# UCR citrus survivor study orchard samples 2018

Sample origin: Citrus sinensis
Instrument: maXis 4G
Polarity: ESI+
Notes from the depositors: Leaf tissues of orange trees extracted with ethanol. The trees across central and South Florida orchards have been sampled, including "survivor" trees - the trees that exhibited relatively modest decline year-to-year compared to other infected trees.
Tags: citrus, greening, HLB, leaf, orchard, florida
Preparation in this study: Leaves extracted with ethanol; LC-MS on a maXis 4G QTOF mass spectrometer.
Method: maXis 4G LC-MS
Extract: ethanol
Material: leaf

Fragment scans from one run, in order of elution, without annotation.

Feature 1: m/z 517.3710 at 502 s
peak_mz	Relative intensity
121.104	0.027
207.041	0.022
217.096	0.024
229.082	0.023
231.098	0.025
259.099	0.163
260.098	0.024
295.157	0.027
327.157	0.029
414.145	0.026
448.428	0.023
455.345	0.022
473.365	0.025
499.356	0.023
500.337	0.024
515.259	0.034
515.359	0.026
517.372	1.000

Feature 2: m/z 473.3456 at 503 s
peak_mz	Relative intensity
119.084	0.057
133.101	0.065
186.152	0.040
187.082	0.046
189.056	0.053
227.133	0.039
229.085	0.113
266.067	0.043
296.964	0.037
320.682	0.036
346.090	0.043
358.122	0.039
371.100	0.059
386.184	0.051
455.352	0.074
471.290	0.040
471.334	0.075
473.346	1.000

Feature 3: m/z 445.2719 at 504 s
peak_mz	Relative intensity
127.018	0.061
139.148	0.055
149.016	0.073
155.007	0.058
159.031	0.068
179.088	0.057
183.047	0.126
187.037	0.089
203.140	0.073
215.146	0.055
261.240	0.057
297.049	0.057
399.151	0.073
403.193	0.095
426.125	0.072
427.147	0.057
437.320	0.066
443.332	1.000

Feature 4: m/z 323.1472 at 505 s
peak_mz	Relative intensity
183.078	0.128
185.059	0.090
201.054	0.106
213.056	0.095
225.089	0.085
227.065	0.091
229.083	0.139
239.069	0.182
255.066	0.103
271.081	0.124
281.078	0.507
282.084	0.098
285.115	0.099
297.106	0.182
298.051	0.093
321.146	0.292
321.241	0.171
323.147	1.000

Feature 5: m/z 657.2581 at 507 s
peak_mz	Relative intensity
397.103	0.240
403.205	0.231
439.142	0.338
441.188	0.243
443.194	0.228
453.166	0.216
467.168	0.219
468.187	0.266
469.184	0.461
481.155	0.473
482.162	0.362
597.236	0.985
598.232	0.602
599.236	0.515
654.303	0.653
655.295	0.371
655.433	0.219
657.254	1.000

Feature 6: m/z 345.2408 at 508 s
peak_mz	Relative intensity
81.031	0.212
97.102	0.160
109.097	0.099
125.059	0.419
243.176	0.282
244.180	0.142
251.220	0.122
253.029	0.110
265.144	0.137
278.905	0.105
285.061	0.105
298.160	0.108
299.063	0.151
314.991	0.119
330.083	0.134
333.185	0.105
343.213	0.131
345.242	1.000

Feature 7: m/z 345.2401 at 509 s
peak_mz	Relative intensity
81.031	0.245
107.085	0.072
113.062	0.079
122.110	0.062
125.056	0.205
148.021	0.054
163.141	0.067
171.114	0.054
179.144	0.070
203.027	0.065
233.077	0.079
243.175	0.124
259.096	0.052
261.172	0.065
324.127	0.054
327.072	0.067
339.195	0.064
345.245	1.000

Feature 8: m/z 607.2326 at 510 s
peak_mz	Relative intensity
100.091	0.073
125.057	0.133
167.109	0.084
261.192	0.064
281.099	0.063
303.049	0.069
327.173	0.065
331.013	0.065
345.238	0.164
347.246	0.063
349.141	1.000
350.143	0.444
377.147	0.073
429.218	0.068
461.236	0.081
503.242	0.085
549.250	0.088
605.418	0.063

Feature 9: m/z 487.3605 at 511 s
peak_mz	Relative intensity
137.133	0.038
149.000	0.036
187.041	0.104
207.046	0.027
229.082	0.036
243.109	0.040
259.095	0.131
260.094	0.036
321.277	0.150
322.278	0.037
343.079	0.031
359.275	0.037
371.108	0.037
386.109	0.049
485.267	0.071
485.322	0.240
485.413	0.028
487.358	1.000

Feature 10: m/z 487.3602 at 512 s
peak_mz	Relative intensity
148.996	0.057
151.073	0.034
175.078	0.033
187.036	0.160
221.162	0.030
229.083	0.103
243.109	0.035
259.096	0.131
260.098	0.037
306.096	0.031
321.277	0.122
323.272	0.032
359.265	0.036
373.077	0.035
395.114	0.043
485.265	0.100
485.325	0.560
487.363	1.000

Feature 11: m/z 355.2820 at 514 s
peak_mz	Relative intensity
84.960	0.088
85.050	0.049
105.067	0.081
135.049	0.043
149.100	0.050
202.098	0.047
216.114	0.046
218.957	0.043
280.159	0.056
285.038	0.042
290.079	0.042
304.030	0.042
312.108	0.047
314.669	0.047
349.061	0.057
353.107	0.125
353.239	0.096
355.281	1.000

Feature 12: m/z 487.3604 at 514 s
peak_mz	Relative intensity
127.079	0.054
149.079	0.040
187.039	0.094
211.077	0.038
213.050	0.051
229.085	0.078
230.090	0.060
251.079	0.038
259.099	0.242
260.099	0.089
321.276	0.091
325.081	0.037
357.034	0.045
386.107	0.121
415.327	0.039
485.271	0.088
485.326	0.721
487.361	1.000

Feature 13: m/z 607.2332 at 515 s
peak_mz	Relative intensity
81.029	0.090
125.057	0.060
161.139	0.055
244.174	0.093
301.067	0.055
345.237	0.195
346.245	0.330
347.155	0.074
347.233	0.061
349.062	0.064
349.141	1.000
350.145	0.251
351.149	0.090
379.236	0.051
386.097	0.048
532.252	0.050
580.262	0.065
605.251	0.072

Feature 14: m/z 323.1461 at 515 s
peak_mz	Relative intensity
155.089	0.147
159.030	0.117
185.060	0.164
211.073	0.152
213.052	0.251
213.096	0.113
219.153	0.106
239.069	0.233
255.065	0.145
259.101	0.143
271.101	0.274
281.077	0.809
282.086	0.150
285.111	0.164
290.076	0.127
299.088	0.106
305.106	0.115
323.146	1.000

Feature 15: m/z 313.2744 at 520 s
peak_mz	Relative intensity
81.071	0.099
85.099	0.070
109.097	0.123
110.108	0.056
125.142	0.058
139.077	0.069
197.086	0.087
198.055	0.259
201.059	0.083
213.123	0.059
227.240	0.076
229.085	0.338
257.255	0.080
271.100	0.130
301.100	0.072
311.159	0.097
311.255	0.093
313.276	1.000

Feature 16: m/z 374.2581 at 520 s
peak_mz	Relative intensity
95.087	0.054
112.027	0.093
131.002	0.077
193.079	0.057
195.117	0.054
206.128	0.172
213.067	0.064
223.043	0.057
229.090	0.109
243.145	0.219
245.223	0.053
263.235	0.059
271.047	0.088
319.200	0.180
337.204	0.222
339.214	0.093
342.070	0.089
374.257	1.000

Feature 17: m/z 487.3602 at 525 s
peak_mz	Relative intensity
107.086	0.032
130.999	0.039
187.034	0.150
197.118	0.041
229.087	0.045
258.097	0.041
259.098	0.225
260.099	0.079
319.193	0.043
320.203	0.041
321.262	0.040
337.209	0.066
374.263	0.094
374.760	0.106
390.124	0.034
485.262	0.041
485.327	0.219
487.361	1.000

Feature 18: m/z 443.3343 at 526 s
peak_mz	Relative intensity
97.102	0.046
109.100	0.051
123.041	0.054
133.105	0.044
137.056	0.055
149.131	0.039
183.042	0.060
223.098	0.044
269.211	0.040
273.078	0.247
287.224	0.177
377.266	0.248
378.265	0.065
425.335	0.075
441.114	0.050
441.205	0.045
441.267	0.940
443.336	1.000

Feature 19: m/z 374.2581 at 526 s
peak_mz	Relative intensity
81.072	0.043
109.099	0.033
123.114	0.034
131.003	0.114
149.013	0.047
161.135	0.032
197.119	0.062
206.122	0.022
243.142	0.024
245.227	0.028
246.236	0.025
263.237	0.046
319.195	0.189
320.194	0.042
337.205	0.172
338.211	0.049
355.217	0.029
374.258	1.000

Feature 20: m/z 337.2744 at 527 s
peak_mz	Relative intensity
91.053	0.055
95.086	0.093
96.089	0.082
97.085	0.076
107.087	0.057
121.099	0.055
122.137	0.066
135.119	0.055
137.058	0.070
137.131	0.077
165.171	0.059
177.166	0.057
263.248	0.090
297.230	0.056
299.104	0.082
328.154	0.072
335.221	0.065
337.276	1.000

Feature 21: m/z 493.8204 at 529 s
peak_mz	Relative intensity
267.142	0.019
291.192	0.015
310.197	0.033
310.692	0.018
315.190	0.017
322.698	0.017
366.737	0.060
367.241	0.032
380.737	0.016
394.772	0.022
423.276	0.054
423.780	0.030
425.273	0.018
430.284	0.020
471.316	0.017
479.820	0.057
480.326	0.032
493.820	1.000

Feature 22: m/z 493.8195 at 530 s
peak_mz	Relative intensity
265.081	0.011
304.194	0.016
310.194	0.026
310.695	0.011
323.184	0.014
338.232	0.017
366.737	0.032
367.240	0.013
371.731	0.013
423.283	0.026
423.778	0.028
430.288	0.018
436.788	0.011
479.822	0.031
484.820	0.021
491.293	0.034
492.302	0.017
493.820	1.000

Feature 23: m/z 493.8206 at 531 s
peak_mz	Relative intensity
95.084	0.035
173.083	0.031
194.108	0.034
249.113	0.045
265.084	0.047
267.101	0.041
287.133	0.047
322.198	0.046
322.701	0.030
358.214	0.035
366.741	0.062
430.285	0.035
438.282	0.030
479.826	0.035
484.826	0.051
491.299	0.344
492.301	0.143
493.819	1.000

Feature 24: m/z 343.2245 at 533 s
peak_mz	Relative intensity
81.015	0.057
81.070	0.059
95.090	0.088
116.074	0.070
123.123	0.104
137.054	0.066
139.077	0.084
201.008	0.065
213.048	0.063
229.053	0.059
243.173	0.196
271.085	0.059
299.100	0.059
317.173	0.068
327.176	0.066
341.157	0.079
341.359	0.065
343.227	1.000

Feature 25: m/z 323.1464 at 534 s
peak_mz	Relative intensity
145.104	0.135
155.087	0.123
183.078	0.130
185.058	0.392
225.093	0.145
227.067	0.199
229.115	0.126
239.068	0.325
241.053	0.398
259.092	0.181
271.091	0.157
281.079	1.000
282.057	0.139
282.086	0.256
290.086	0.280
317.183	0.151
321.244	0.135
323.144	0.834

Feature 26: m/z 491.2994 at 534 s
peak_mz	Relative intensity
229.095	0.053
250.163	0.041
261.102	0.052
265.084	0.052
294.911	0.045
303.055	0.064
318.188	0.043
320.120	0.041
375.181	0.071
376.180	0.149
385.772	0.046
386.101	0.051
488.292	0.173
488.361	0.159
489.261	0.098
489.307	0.071
489.345	0.040
491.301	1.000

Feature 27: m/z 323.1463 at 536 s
peak_mz	Relative intensity
167.083	0.085
185.058	0.127
199.079	0.089
215.031	0.102
222.053	0.087
229.991	0.095
239.071	0.125
241.049	0.248
241.082	0.110
253.088	0.135
255.064	0.144
266.048	0.083
281.080	0.860
282.085	0.087
285.110	0.182
290.051	0.089
297.114	0.231
323.149	1.000

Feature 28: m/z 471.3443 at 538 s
peak_mz	Relative intensity
133.067	0.015
151.076	0.021
235.102	0.015
284.171	0.012
321.275	0.032
325.144	0.013
366.081	0.014
367.197	0.021
367.703	0.015
368.694	0.015
416.120	0.016
440.769	0.013
453.325	0.028
468.742	0.013
468.838	0.036
469.252	0.014
469.335	0.025
471.347	1.000

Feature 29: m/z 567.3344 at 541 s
peak_mz	Relative intensity
91.056	0.135
154.940	0.046
167.111	0.054
184.104	0.043
234.088	0.046
243.052	0.043
255.149	0.050
271.147	0.075
307.221	0.053
310.082	0.086
341.168	0.044
435.805	0.051
509.270	0.069
527.370	0.052
564.320	0.057
564.844	0.113
565.360	0.082
567.332	1.000

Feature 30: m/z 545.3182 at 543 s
peak_mz	Relative intensity
91.053	0.075
149.088	0.035
200.986	0.044
235.137	0.041
262.138	0.048
304.192	0.035
315.055	0.054
321.143	0.035
400.687	0.039
405.206	0.046
412.304	0.078
445.280	0.036
471.528	0.043
480.450	0.045
486.680	0.036
542.835	0.063
543.336	0.179
545.319	1.000

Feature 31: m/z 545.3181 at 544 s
peak_mz	Relative intensity
81.033	0.084
91.053	0.128
143.087	0.076
186.126	0.077
229.087	0.099
288.133	0.076
307.155	0.086
321.144	0.106
335.190	0.079
411.311	0.088
412.316	0.170
486.227	0.088
503.237	0.104
504.245	0.104
524.352	0.146
543.244	0.077
543.355	0.088
545.320	1.000

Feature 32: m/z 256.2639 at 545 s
peak_mz	Relative intensity
128.061	0.046
161.059	0.096
171.079	0.061
189.054	0.128
201.055	0.091
202.024	0.051
203.072	0.056
205.051	0.250
213.056	0.097
215.072	0.050
217.050	0.218
226.063	0.056
227.071	0.399
229.049	0.761
229.087	0.073
243.066	0.144
244.075	0.118
256.264	1.000

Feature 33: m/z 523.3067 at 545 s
peak_mz	Relative intensity
91.054	0.395
92.057	0.065
165.093	0.044
203.070	0.049
211.112	0.043
229.085	0.043
265.088	0.114
281.082	0.074
287.154	0.045
295.154	0.067
379.173	0.045
388.994	0.048
392.694	0.050
465.225	0.044
520.297	0.090
520.830	0.090
521.324	0.175
523.305	1.000

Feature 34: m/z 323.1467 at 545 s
peak_mz	Relative intensity
98.980	0.109
155.084	0.131
165.068	0.122
213.055	0.309
239.071	0.321
241.053	0.236
243.067	0.148
253.091	0.192
255.066	0.114
256.074	0.146
259.103	0.163
271.099	0.124
281.076	0.976
282.073	0.231
285.117	0.161
297.053	0.139
299.090	0.190
323.149	1.000

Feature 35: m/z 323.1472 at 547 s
peak_mz	Relative intensity
183.083	0.158
197.099	0.109
199.072	0.086
217.052	0.189
239.069	0.232
241.052	0.135
241.084	0.089
253.089	0.089
259.095	0.165
265.096	0.120
266.060	0.082
271.099	0.096
281.081	0.408
285.115	0.100
297.111	0.333
299.087	0.092
300.189	0.096
323.147	1.000

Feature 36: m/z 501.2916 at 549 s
peak_mz	Relative intensity
91.055	0.864
95.085	0.761
107.086	0.591
118.920	0.432
135.075	0.466
148.123	0.545
160.042	0.591
183.069	0.477
188.110	0.432
237.109	0.489
256.090	0.512
260.032	0.580
314.068	0.500
321.209	0.466
384.232	0.466
438.081	0.625
444.234	0.557
499.337	1.000

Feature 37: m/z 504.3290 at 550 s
peak_mz	Relative intensity
89.060	0.073
229.090	0.039
239.076	0.037
240.997	0.031
259.099	0.072
265.061	0.033
281.079	0.164
309.175	0.048
376.271	0.037
377.216	0.035
466.344	0.032
479.799	0.039
501.300	0.121
501.337	0.365
501.788	0.061
502.345	0.146
502.383	0.082
504.327	1.000

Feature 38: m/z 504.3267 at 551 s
peak_mz	Relative intensity
121.107	0.139
133.088	0.232
135.078	0.133
157.920	0.164
166.086	0.130
210.118	0.124
223.101	0.136
278.951	0.124
281.075	0.241
309.720	0.124
348.194	0.127
364.144	0.226
402.975	0.164
498.276	0.133
501.378	1.000
502.308	0.204
502.387	0.489
504.326	0.743

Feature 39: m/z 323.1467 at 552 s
peak_mz	Relative intensity
135.001	0.106
169.053	0.110
183.082	0.119
199.071	0.126
211.077	0.126
213.056	0.140
217.049	0.173
241.047	0.324
255.061	0.214
269.058	0.097
269.116	0.117
271.094	0.347
281.075	0.673
282.079	0.248
285.124	0.119
299.088	0.180
321.235	0.101
323.147	1.000

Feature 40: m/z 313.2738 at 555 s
peak_mz	Relative intensity
91.059	0.073
97.067	0.063
97.100	0.061
109.103	0.102
113.061	0.061
123.072	0.064
187.111	0.071
207.020	0.061
211.079	0.073
213.058	0.139
217.046	0.061
257.083	0.195
281.050	0.150
283.020	0.076
299.063	0.162
300.058	0.112
301.069	0.088
313.275	1.000

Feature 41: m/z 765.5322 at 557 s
peak_mz	Relative intensity
81.069	0.005
133.098	0.006
229.087	0.005
283.109	0.008
283.195	0.005
306.102	0.005
349.144	0.005
447.227	0.005
459.163	0.005
459.267	0.007
482.289	0.006
621.615	0.006
679.406	0.005
752.982	0.005
763.432	0.006
763.481	0.007
765.533	1.000

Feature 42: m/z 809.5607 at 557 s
peak_mz	Relative intensity
111.117	0.014
120.080	0.015
149.060	0.022
169.103	0.015
325.156	0.014
335.268	0.022
339.109	0.018
350.143	0.022
407.199	0.014
479.354	0.027
481.302	0.024
565.254	0.019
571.740	0.017
642.322	0.016
805.483	0.023
805.608	0.023
807.518	0.015
809.559	1.000

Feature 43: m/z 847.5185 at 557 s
peak_mz	Relative intensity
128.835	0.036
183.100	0.036
200.100	0.038
248.103	0.033
259.204	0.034
261.214	0.031
273.131	0.032
287.145	0.073
386.163	0.032
512.387	0.031
528.360	0.039
641.356	0.035
775.426	0.056
808.000	0.126
843.566	0.041
845.526	0.064
845.597	0.036
847.517	1.000

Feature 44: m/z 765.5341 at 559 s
peak_mz	Relative intensity
197.222	0.039
209.091	0.035
251.069	0.038
317.201	0.030
321.213	0.047
322.206	0.032
339.213	0.050
403.704	0.037
411.091	0.032
451.250	0.034
469.163	0.032
480.354	0.036
503.826	0.037
529.299	0.037
545.222	0.035
638.498	0.037
746.442	0.036
765.534	1.000

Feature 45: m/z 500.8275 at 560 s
peak_mz	Relative intensity
210.150	0.010
216.131	0.010
250.160	0.012
255.154	0.015
297.695	0.023
302.691	0.013
306.685	0.012
317.203	0.041
322.195	0.013
331.200	0.012
373.744	0.029
374.246	0.012
430.286	0.032
430.791	0.012
486.826	0.019
487.333	0.018
491.819	0.012
500.827	1.000

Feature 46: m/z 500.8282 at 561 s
peak_mz	Relative intensity
222.132	0.010
288.695	0.011
302.691	0.014
317.206	0.029
317.705	0.015
322.196	0.019
345.237	0.021
373.748	0.053
374.248	0.016
387.751	0.012
396.250	0.012
401.775	0.016
430.285	0.024
430.792	0.020
486.832	0.020
487.331	0.013
491.823	0.016
500.828	1.000

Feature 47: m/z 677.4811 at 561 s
peak_mz	Relative intensity
86.095	0.012
246.146	0.007
297.697	0.006
308.202	0.007
349.138	0.017
374.257	0.007
378.733	0.006
398.229	0.006
500.826	0.276
501.328	0.134
501.834	0.031
502.329	0.020
502.822	0.009
511.303	0.010
553.217	0.009
674.276	0.011
675.437	0.009
677.480	1.000

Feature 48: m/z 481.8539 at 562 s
peak_mz	Relative intensity
86.096	1.000
123.083	0.059
199.180	0.098
227.172	0.125
239.177	0.074
251.069	0.565
252.070	0.097
253.077	0.052
267.248	0.135
269.083	0.054
284.196	0.084
340.254	0.068
425.308	0.088
425.816	0.086
426.309	0.059
479.299	0.058
480.222	0.067
480.346	0.066

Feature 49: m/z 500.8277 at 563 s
peak_mz	Relative intensity
259.096	0.030
281.178	0.018
293.689	0.031
310.181	0.020
317.204	0.020
358.225	0.018
373.758	0.035
387.752	0.031
396.263	0.036
396.755	0.035
401.772	0.024
430.302	0.036
444.791	0.019
486.833	0.048
498.333	0.025
498.390	0.032
499.264	0.048
500.827	1.000

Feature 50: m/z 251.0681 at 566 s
peak_mz	Relative intensity
83.086	0.139
139.042	0.125
154.893	0.194
159.066	0.148
176.062	0.144
177.052	0.204
181.091	0.231
195.070	0.333
207.137	0.185
217.096	0.231
223.284	0.107
224.786	0.051
230.086	0.111
234.059	0.347
251.068	1.000

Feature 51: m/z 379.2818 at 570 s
peak_mz	Relative intensity
97.098	0.097
130.080	0.093
141.073	0.104
167.113	0.100
187.040	0.231
187.111	0.090
203.027	0.107
217.057	0.151
228.103	0.093
255.104	0.139
257.079	0.359
258.086	0.107
259.081	0.107
271.098	0.176
313.144	1.000
314.145	0.245
363.330	0.090
379.286	0.741

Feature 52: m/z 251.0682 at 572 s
peak_mz	Relative intensity
131.016	0.120
163.035	0.109
165.089	0.088
182.977	0.099
196.073	0.091
218.155	0.139
229.026	0.102
233.040	0.091
251.070	1.000

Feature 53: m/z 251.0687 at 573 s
peak_mz	Relative intensity
97.030	0.138
151.035	0.155
195.066	0.151
251.072	1.000

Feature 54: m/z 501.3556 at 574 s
peak_mz	Relative intensity
137.136	0.109
174.097	0.082
197.130	0.066
219.060	0.180
229.096	0.064
252.078	0.075
253.141	0.068
288.116	0.068
318.217	0.094
351.070	0.068
351.286	0.078
372.178	0.066
376.210	0.071
377.194	0.070
457.379	0.071
487.329	0.068
499.359	0.178
501.357	1.000

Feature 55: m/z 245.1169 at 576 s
peak_mz	Relative intensity
103.055	0.128
107.082	0.054
124.089	0.059
131.049	0.211
159.043	0.112
160.207	0.070
173.065	0.047
177.052	0.059
183.050	0.053
187.040	0.112
189.056	0.534
190.052	0.070
211.063	0.045
217.936	0.045
222.085	0.047
243.067	0.049
243.105	0.045
245.119	1.000

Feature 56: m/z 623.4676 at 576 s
peak_mz	Relative intensity
95.085	0.565
117.069	0.605
119.084	0.540
121.100	0.694
123.040	0.621
145.100	0.791
175.151	0.557
293.135	0.492
297.131	0.581
363.288	0.500
433.315	0.887
451.319	0.750
452.320	0.629
588.368	0.508
605.293	0.532
621.273	1.000
621.402	0.557
623.474	0.912

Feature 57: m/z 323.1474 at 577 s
peak_mz	Relative intensity
115.053	0.103
139.047	0.085
165.069	0.103
169.050	0.099
183.082	0.087
192.090	0.089
205.198	0.087
213.053	0.101
237.090	0.133
239.069	0.240
241.043	0.147
259.056	0.095
271.109	0.085
281.083	0.964
282.093	0.105
293.090	0.093
297.113	0.232
323.147	1.000

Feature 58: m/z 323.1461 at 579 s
peak_mz	Relative intensity
169.064	0.130
187.039	0.257
201.149	0.127
211.074	0.159
227.076	0.378
229.054	0.307
239.075	0.174
240.078	0.130
241.049	0.496
255.059	0.251
270.089	0.136
271.094	0.528
281.078	0.734
285.113	0.171
290.081	0.209
297.120	0.378
299.087	0.115
323.148	1.000

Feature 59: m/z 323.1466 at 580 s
peak_mz	Relative intensity
121.102	0.071
185.061	0.089
213.053	0.088
229.048	0.082
229.126	0.067
239.071	0.234
241.051	0.109
243.054	0.099
247.246	0.071
255.063	0.077
259.096	0.094
260.141	0.077
281.076	0.249
282.085	0.068
285.115	0.070
297.115	0.186
321.154	0.085
323.148	1.000

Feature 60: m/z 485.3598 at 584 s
peak_mz	Relative intensity
135.116	0.059
190.038	0.054
201.165	0.053
227.073	0.055
229.094	0.057
255.088	0.058
259.100	0.074
277.291	0.066
304.125	0.067
345.104	0.063
408.384	0.058
464.813	0.054
467.360	0.072
482.398	0.101
483.252	0.092
483.310	0.066
483.380	0.097
485.363	1.000

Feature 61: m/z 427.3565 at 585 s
peak_mz	Relative intensity
149.094	0.368
151.073	0.297
161.129	0.335
165.092	0.330
187.110	0.321
189.162	0.211
231.208	0.249
291.203	0.201
295.149	0.239
310.197	0.254
382.970	0.273
406.088	0.230
407.359	0.230
425.112	0.201
425.215	0.378
425.267	0.325
425.340	0.512
427.359	1.000

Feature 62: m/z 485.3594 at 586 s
peak_mz	Relative intensity
177.093	0.103
189.055	0.134
205.167	0.098
230.104	0.160
239.095	0.103
259.092	0.278
276.094	0.144
279.159	0.103
285.210	0.124
307.149	0.101
323.152	0.129
350.217	0.103
372.185	0.103
461.192	0.155
483.253	0.170
483.325	0.250
483.364	0.296
485.360	1.000

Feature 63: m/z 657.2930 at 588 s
peak_mz	Relative intensity
407.218	0.244
422.209	0.252
423.220	0.370
437.239	0.271
453.259	0.221
481.222	0.250
482.230	0.246
495.242	0.227
496.248	0.343
497.257	0.302
523.234	0.211
524.244	0.388
525.238	0.258
569.241	0.246
611.250	1.000
612.255	0.599
613.304	0.713
657.296	0.700

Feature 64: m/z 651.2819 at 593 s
peak_mz	Relative intensity
415.194	0.079
421.198	0.140
435.221	0.077
457.168	0.084
471.205	0.080
486.205	0.107
487.210	0.162
490.198	0.089
491.208	0.085
500.221	0.101
517.222	0.119
563.267	0.082
573.251	0.944
574.251	0.362
601.247	0.236
633.270	0.346
634.274	0.167
651.284	1.000

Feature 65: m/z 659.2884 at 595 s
peak_mz	Relative intensity
140.082	0.031
167.055	0.033
187.041	0.023
200.860	0.026
226.073	0.021
305.252	0.021
313.205	0.031
371.296	0.030
379.712	0.024
403.191	0.042
404.337	0.021
413.197	0.022
433.198	0.025
496.650	0.023
639.364	0.039
656.472	0.034
657.443	0.047
659.288	1.000

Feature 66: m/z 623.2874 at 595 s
peak_mz	Relative intensity
158.992	0.073
327.198	0.070
406.212	0.086
449.200	0.069
461.231	0.088
475.218	0.105
477.227	0.083
490.238	0.084
521.257	0.080
531.232	0.124
532.243	0.066
550.254	0.112
551.263	0.156
559.229	0.104
560.252	0.100
605.284	0.116
606.284	0.137
623.291	1.000

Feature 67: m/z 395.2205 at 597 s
peak_mz	Relative intensity
95.084	0.171
130.998	0.174
144.990	0.177
145.015	0.316
155.014	0.256
158.996	0.228
170.995	0.361
176.990	0.177
187.006	0.187
195.065	0.253
209.076	0.212
313.162	0.244
313.208	0.177
331.180	0.639
349.190	1.000
367.206	0.380
372.203	0.332
373.206	0.187

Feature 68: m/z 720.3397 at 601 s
peak_mz	Relative intensity
133.062	0.147
213.066	0.138
251.067	0.174
412.086	0.153
460.222	0.147
532.269	0.162
560.257	0.221
575.506	0.215
593.277	0.241
596.164	0.144
605.294	0.144
632.325	0.144
646.258	0.153
646.304	0.353
661.326	0.874
662.318	0.235
663.336	0.185
720.337	1.000

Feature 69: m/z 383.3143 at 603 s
peak_mz	Relative intensity
93.030	0.021
193.080	0.020
215.034	0.055
215.076	0.052
217.047	0.050
229.087	0.032
239.070	0.025
251.119	0.025
257.080	0.068
258.085	0.028
259.097	0.035
271.098	0.090
313.144	0.305
314.149	0.135
315.148	0.022
381.203	0.022
381.335	0.027
383.313	1.000

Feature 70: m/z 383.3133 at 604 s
peak_mz	Relative intensity
149.136	0.013
169.042	0.016
187.073	0.013
191.032	0.014
201.090	0.016
215.106	0.014
223.169	0.013
227.072	0.026
229.095	0.025
244.067	0.017
257.075	0.024
271.094	0.031
313.144	0.213
314.148	0.021
371.089	0.013
381.207	0.022
381.297	0.020
383.314	1.000

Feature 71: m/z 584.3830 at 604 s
peak_mz	Relative intensity
81.035	0.082
107.082	0.105
123.043	0.086
145.101	0.111
157.018	0.098
159.034	0.113
166.093	0.111
201.088	0.080
313.026	0.092
323.134	0.080
323.913	0.088
324.148	0.084
327.159	0.476
328.164	0.090
328.964	0.113
529.396	0.115
582.390	0.132
584.378	1.000

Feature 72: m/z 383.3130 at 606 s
peak_mz	Relative intensity
133.993	0.015
201.092	0.019
203.033	0.018
215.041	0.022
216.816	0.013
229.092	0.017
253.102	0.016
257.082	0.030
258.083	0.014
271.096	0.016
313.146	0.179
314.147	0.073
315.144	0.027
345.250	0.013
381.191	0.030
381.252	0.016
381.296	0.058
383.314	1.000

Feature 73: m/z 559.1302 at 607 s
peak_mz	Relative intensity
149.132	0.213
153.056	0.236
169.089	0.287
180.954	0.218
181.045	0.213
197.081	0.264
208.120	0.224
223.151	0.247
224.066	0.218
268.998	0.270
287.087	0.247
315.153	0.322
373.098	0.270
401.272	0.276
404.968	0.241
427.205	0.281
557.384	0.626
559.129	1.000

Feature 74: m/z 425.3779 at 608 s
peak_mz	Relative intensity
83.086	0.260
95.085	0.399
101.004	0.267
121.097	0.375
123.116	0.288
135.118	0.365
137.133	0.500
161.132	0.455
163.150	0.337
187.152	0.302
217.197	0.365
245.199	0.302
257.226	0.319
259.096	0.316
423.194	0.247
423.325	0.274
423.361	0.444
425.381	1.000
